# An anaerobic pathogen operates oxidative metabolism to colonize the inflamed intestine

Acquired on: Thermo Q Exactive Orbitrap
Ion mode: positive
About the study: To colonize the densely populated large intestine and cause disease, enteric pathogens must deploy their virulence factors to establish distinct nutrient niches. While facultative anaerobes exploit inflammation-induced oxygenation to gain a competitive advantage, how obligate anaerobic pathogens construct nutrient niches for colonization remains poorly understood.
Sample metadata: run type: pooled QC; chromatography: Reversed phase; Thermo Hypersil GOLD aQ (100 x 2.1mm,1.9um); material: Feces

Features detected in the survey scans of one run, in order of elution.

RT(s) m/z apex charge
857 106.0863 4.8e5 -
857 73.0648 3.9e5 -
857 99.0555 3.7e5 1
863 553.2942 1.1e6 -
863 550.3406 3.4e5 -
866 504.3683 8.3e5 1
866 487.3419 5.9e5 -
869 500.3039 2.3e6 -
869 518.3840 1.8e6 1
869 490.3526 1.6e6 1
869 426.3212 1.3e6 -
869 473.3262 9.9e5 -
869 550.3405 4.1e5 1
869 373.2738 3.9e5 -
870 158.1539 2.1e6 -
870 407.2791 7.8e5 1
870 106.0863 4.6e5 -
872 159.1574 4.6e5 -
875 193.1588 4.1e5 1
876 250.1777 2.0e6 1
876 80.0498 8.3e5 -
876 211.1693 3.9e5 1
876 941.5104 3.7e5 -
878 90.5262 7.3e5 -
878 85.0846 5.5e5 -
878 92.0372 5.1e5 -
878 81.5211 5.0e5 -
878 249.2060 4.4e5 -
878 511.3032 3.7e5 1
879 517.3164 5.4e5 1
879 482.3476 5.1e5 -
879 340.2482 5.1e5 -
879 99.0555 4.1e5 -
881 959.5207 1.2e6 1
881 225.1961 4.5e5 -
882 118.0861 2.4e6 -
882 424.3055 9.6e5 1
882 223.0636 8.6e5 -
882 321.1695 6.9e5 -
884 389.2684 7.4e5 1
887 74.0964 2.6e6 -
889 300.2169 2.0e6 1
889 272.1855 1.1e6 1
889 255.1590 1.1e6 1
889 441.3727 5.0e5 -
889 106.0863 4.4e5 1
889 423.3621 3.7e5 -
890 965.5078 1.2e6 1
890 104.8339 4.2e5 -
891 452.3370 5.9e5 -
891 371.2580 5.9e5 1
893 83.0609 1.8e6 -
893 235.1693 1.1e6 -
895 407.2793 1.4e6 -
895 99.0555 4.3e5 -
896 391.2842 2.8e6 1
896 431.2768 1.5e6 1
896 382.2587 1.3e6 -
896 468.3322 9.1e5 1
896 81.5211 7.0e5 -
896 106.5780 5.6e5 -
896 516.2549 4.7e5 -
896 110.0200 4.2e5 -
896 408.3107 3.5e5 -
897 118.0862 2.7e6 -
897 87.0808 1.0e6 -
897 80.0498 8.8e5 -
897 73.0648 4.3e5 -
897 102.1278 3.9e5 -
899 546.3096 8.3e5 1
899 376.3057 4.6e5 1
899 331.2479 4.5e5 -
899 295.2269 3.4e5 -
900 90.5262 8.0e5 -
902 489.3211 4.5e5 -
903 358.2587 1.2e6 -
903 87.0808 7.7e5 -
903 295.1904 5.5e5 -
903 277.1798 4.8e5 -
905 797.4680 1.1e6 -
905 272.2219 4.3e5 -
908 80.0498 8.2e5 -
908 548.3252 3.9e5 1
908 223.0965 3.6e5 -
908 177.0547 3.3e5 -
909 230.2479 1.1e6 -
909 357.2786 9.9e5 1
909 102.1278 5.3e5 -
913 118.0862 2.4e6 -
913 107.9668 4.4e5 -
914 317.2687 9.2e5 -
914 362.3264 5.9e5 -
914 299.2581 5.2e5 -
916 432.2382 2.5e6 -
916 391.2842 1.5e6 1
916 404.2068 9.8e5 -
916 436.3422 7.4e5 -
919 288.2533 8.3e5 1
919 102.0340 4.2e5 -
920 272.2584 3.7e5 1
922 501.3210 5.1e5 -
922 73.0648 3.7e5 -
925 200.2373 6.6e5 -
925 258.2064 4.7e5 -
926 364.2116 2.1e6 -
926 336.1803 1.5e6 -
926 319.1539 9.4e5 -
928 488.2755 2.7e6 1
928 118.0862 2.6e6 -
928 533.3334 1.6e6 1
928 102.0340 4.5e5 -
928 106.0863 3.8e5 -
930 306.1826 5.0e5 -
933 172.1697 8.3e5 -
934 214.2530 1.6e6 1
934 80.0498 8.8e5 -
934 534.3461 4.9e5 -
934 99.0555 4.5e5 -
934 106.0863 4.1e5 -
936 357.2787 6.7e5 1
936 311.1852 5.6e5 -
936 356.2431 5.0e5 1
936 81.5211 3.9e5 -
937 327.0080 3.6e5 -
939 360.3107 1.3e6 -
939 272.2583 1.0e6 -
939 315.2530 9.3e5 -
939 297.2425 6.0e5 -
940 87.0810 7.5e5 -
940 73.0648 3.6e5 -
943 125.9863 4.0e5 -
943 358.2951 3.9e5 1
943 102.1278 3.5e5 -
948 81.5211 5.9e5 -
948 102.0339 4.8e5 -
949 118.0862 2.5e6 -
949 83.0609 1.9e6 -
949 413.2661 1.8e6 1
949 373.2736 1.5e6 -
949 80.0498 9.2e5 -
949 498.2437 6.9e5 -
949 85.0846 5.7e5 -
950 92.0372 6.8e5 -
955 92.0372 6.6e5 -
956 102.0339 4.5e5 -
958 118.0862 2.3e6 -
958 389.2685 1.2e6 1
958 434.3265 9.9e5 1
959 80.0498 8.8e5 -
959 85.0846 5.0e5 -
960 83.0609 1.8e6 -
960 90.5262 7.7e5 -
960 102.0340 5.3e5 -
962 99.0555 4.3e5 -
963 102.1278 3.8e5 -
966 87.0808 8.5e5 -
966 90.5262 8.0e5 -
968 460.2693 8.9e5 1
968 92.0372 8.0e5 -
968 432.2379 4.0e5 1
968 73.0648 3.6e5 -
969 256.2271 4.8e5 1
971 80.0498 9.2e5 -
971 107.9668 5.5e5 -
971 99.0555 4.5e5 -
973 195.1017 5.5e5 1
973 277.9220 4.0e5 -
973 192.9445 3.4e5 -
974 302.3054 2.4e6 1
976 87.0809 8.2e5 -
977 358.2951 3.9e5 1
977 534.2547 3.4e5 -
979 318.3003 6.4e5 -
979 198.1854 5.2e5 -
980 80.0498 9.5e5 -
980 102.0340 4.7e5 -
982 85.0846 4.9e5 -
983 73.0648 4.1e5 -
984 87.0809 8.0e5 -
986 288.2534 1.7e6 1
986 371.3268 1.0e6 1
988 102.1279 4.5e5 -
988 358.2951 3.5e5 1
989 360.1805 3.4e5 -
991 80.0498 9.7e5 -
992 249.1850 9.7e5 1
992 372.2745 3.8e5 -
994 375.2893 1.6e6 -
994 330.2638 1.2e6 1
994 500.2595 1.0e6 -
994 302.2326 9.2e5 1
994 102.1279 5.4e5 -
995 118.0862 2.5e6 -
995 373.2738 1.3e6 -
995 87.0809 8.2e5 -
995 99.0555 5.1e5 -
995 81.5211 4.9e5 -
997 102.0340 5.5e5 -
997 300.2898 3.7e5 -
998 480.3685 3.9e5 1
998 106.0863 3.5e5 -
1000 80.0498 9.8e5 -
1001 107.9668 5.7e5 -
1006 203.1432 9.5e5 1
1006 102.0340 5.0e5 -
1006 304.2998 4.1e5 -
1008 258.2792 2.6e6 -
1013 302.3054 3.6e5 1
1017 80.0498 1.0e6 -
1019 90.5262 7.0e5 -
1019 85.0848 4.1e5 -
1022 118.0862 2.4e6 -
1023 80.0498 1.1e6 -
1023 102.0340 5.3e5 -
1025 83.0609 2.1e6 -
1026 200.2010 1.8e6 1
1026 85.0848 4.1e5 -
1028 81.5211 3.8e5 -
1029 90.5262 7.2e5 -
1029 73.0648 3.7e5 -
1032 80.0498 1.1e6 -
1032 107.9668 6.6e5 -
1032 99.0555 5.3e5 -
1034 330.3366 4.0e5 -
1035 87.0809 8.2e5 -
1035 362.8994 3.5e5 -
1037 193.1589 1.4e6 1
1037 356.2794 4.3e5 -
1037 440.2772 3.8e5 -
1039 92.0372 8.8e5 -
1041 87.0808 7.6e5 -
1041 312.2297 3.9e5 -
1043 118.0862 2.4e6 -
1043 311.1262 7.1e5 1
1043 396.1039 3.7e5 -
1044 102.1279 5.3e5 -
1044 81.5211 3.8e5 -
1046 502.3891 3.5e5 -
1048 118.0862 2.2e6 -
1048 267.1720 8.9e5 -
1049 80.0498 1.1e6 -
1049 87.0809 8.1e5 -
1052 235.1694 4.3e5 1
1057 118.0862 2.2e6 -
1057 99.0555 5.1e5 -
1058 83.0609 1.8e6 1
1058 92.0372 9.4e5 -
1058 271.1692 7.0e5 1
1058 102.0340 5.2e5 -
1058 277.9220 4.7e5 -
1063 87.0809 8.3e5 -
1063 107.9668 6.9e5 -
1063 99.0555 4.6e5 -
1063 192.9446 4.0e5 -
1063 73.0648 3.9e5 -
1068 295.2269 4.5e5 1
1068 340.2847 3.7e5 -
1070 92.0372 9.9e5 -
1070 90.5262 7.1e5 -
1073 304.2999 2.4e6 1
1074 118.0862 2.0e6 -
1074 316.2847 5.9e5 1
1076 454.2928 7.4e5 -
1077 80.0498 1.3e6 -
1079 83.0609 1.8e6 -
1079 102.0340 5.0e5 -
1079 295.2269 3.9e5 -
1080 118.0862 2.1e6 -
1080 92.0372 1.0e6 -
1080 111.0202 9.0e5 -
1080 99.0555 4.9e5 -
1080 480.3087 4.7e5 -
1082 107.9668 7.4e5 -
1082 74.0600 4.0e5 -
1084 83.0609 1.9e6 -
1085 92.0372 9.6e5 -
1085 496.3401 7.3e5 1
1085 102.0340 5.3e5 -
1085 99.0555 5.0e5 -
1087 293.0972 6.2e5 1
1092 279.1591 1.8e6 1
1092 324.2169 8.3e5 1
1092 87.0809 8.2e5 -
1092 301.1410 4.7e5 1
1094 118.0862 2.0e6 -
1095 92.0372 9.9e5 -
1095 149.0234 7.6e5 1
1097 83.0609 1.6e6 -
1100 389.1116 1.6e6 1
1100 411.0937 8.8e5 -
1100 434.1696 7.2e5 -
1100 107.9668 7.1e5 -
1100 371.1011 4.7e5 -
1101 85.0847 3.6e5 -
1107 112.0178 4.8e5 -
1112 90.5262 6.5e5 -
1112 81.5211 3.9e5 -
1113 297.2424 6.4e5 1
1113 342.3002 5.6e5 -
1114 80.0498 1.5e6 -
1114 111.0202 1.2e6 -
1114 92.0372 1.0e6 1
1116 87.0809 8.3e5 -
1116 107.9668 7.0e5 -
1116 73.0648 3.8e5 1
1117 112.0179 5.2e5 -
1121 118.0862 2.0e6 -
1121 72.0808 3.4e5 -
1123 83.0609 1.9e6 -
1123 80.0498 1.5e6 -
1123 283.2632 4.6e5 1
1123 228.2324 4.4e5 1
1124 90.5262 7.6e5 -
1127 510.3640 6.5e5 1
1133 441.3727 4.6e5 -
1135 92.0372 1.0e6 -
1138 111.0202 1.5e6 -
1138 112.0179 6.1e5 -
1138 556.4418 3.6e5 1
1139 102.0340 7.2e5 -
1139 99.0555 6.4e5 -
1139 512.4159 4.3e5 1
1141 199.1694 6.4e5 -
1141 72.0808 3.5e5 -
1142 259.2057 7.4e5 1
1142 468.3896 4.7e5 1
1142 304.2635 3.8e5 1
1144 102.1279 5.3e5 1
1144 380.3370 4.9e5 1
1144 424.3633 4.5e5 1
1144 81.5211 4.5e5 -
1144 336.3108 4.2e5 1
1145 99.5124 5.1e5 -
1147 87.0809 7.7e5 -
1147 448.2905 4.2e5 -
1150 118.0862 2.0e6 -
1153 72.0808 3.6e5 -
1154 428.1986 1.3e6 1
1154 107.9668 6.7e5 -
1154 383.1405 5.9e5 1
1157 92.0372 1.0e6 -
1157 482.3241 8.7e5 1
1157 439.3570 6.7e5 1
1162 118.0862 2.0e6 -
1162 81.5213 3.4e5 -
1163 336.3108 3.4e5 1
1165 80.0498 1.5e6 -
1165 111.0202 1.5e6 -
1165 112.0179 6.1e5 -
1165 81.5211 4.6e5 -
1166 228.2323 2.1e6 1
1166 83.0609 1.9e6 -
1166 90.5262 8.1e5 -
1168 92.0372 1.0e6 -
1168 87.0809 7.8e5 -
1172 367.1328 1.1e6 1
1175 112.0179 6.3e5 -
1175 102.0340 6.2e5 -
1175 99.0555 5.6e5 -
1177 92.0372 1.0e6 -
1177 85.0846 3.6e5 -
1181 118.0862 2.0e6 -
1181 99.0555 6.0e5 -
1183 72.0808 4.2e5 -
1186 81.5211 3.7e5 -
1187 102.1278 3.7e5 -
1188 92.0372 9.7e5 -
1188 87.0808 7.0e5 -
1190 570.4576 4.0e5 1
1194 508.1886 7.8e5 1
1194 482.4052 5.9e5 1
1194 480.1573 5.5e5 1
1194 526.4314 5.4e5 -
1194 463.1306 4.8e5 1
1194 81.5211 3.7e5 -
1196 438.3789 6.7e5 1
1198 87.0809 7.4e5 -
1198 394.3528 5.8e5 1
1199 102.0341 5.5e5 -
1199 350.3264 4.2e5 1
1202 83.0609 1.9e6 -
1205 507.1404 7.0e5 1
1206 111.0202 1.6e6 -
1206 92.0372 9.9e5 -
1206 102.0340 7.0e5 -
1206 102.1278 3.6e5 -
1208 107.9668 6.2e5 -
1209 99.0555 5.7e5 -
1209 526.3141 3.8e5 1
1211 74.0600 4.5e5 1
1212 118.0862 1.9e6 -
1214 72.0808 3.9e5 -
1216 90.5262 8.0e5 -
1216 87.0809 7.8e5 -
1217 81.5211 3.9e5 -
1218 80.0498 1.6e6 -
1218 92.0372 9.7e5 -
1218 112.0179 5.8e5 -
1219 107.9668 6.0e5 -
1219 99.0555 5.7e5 -
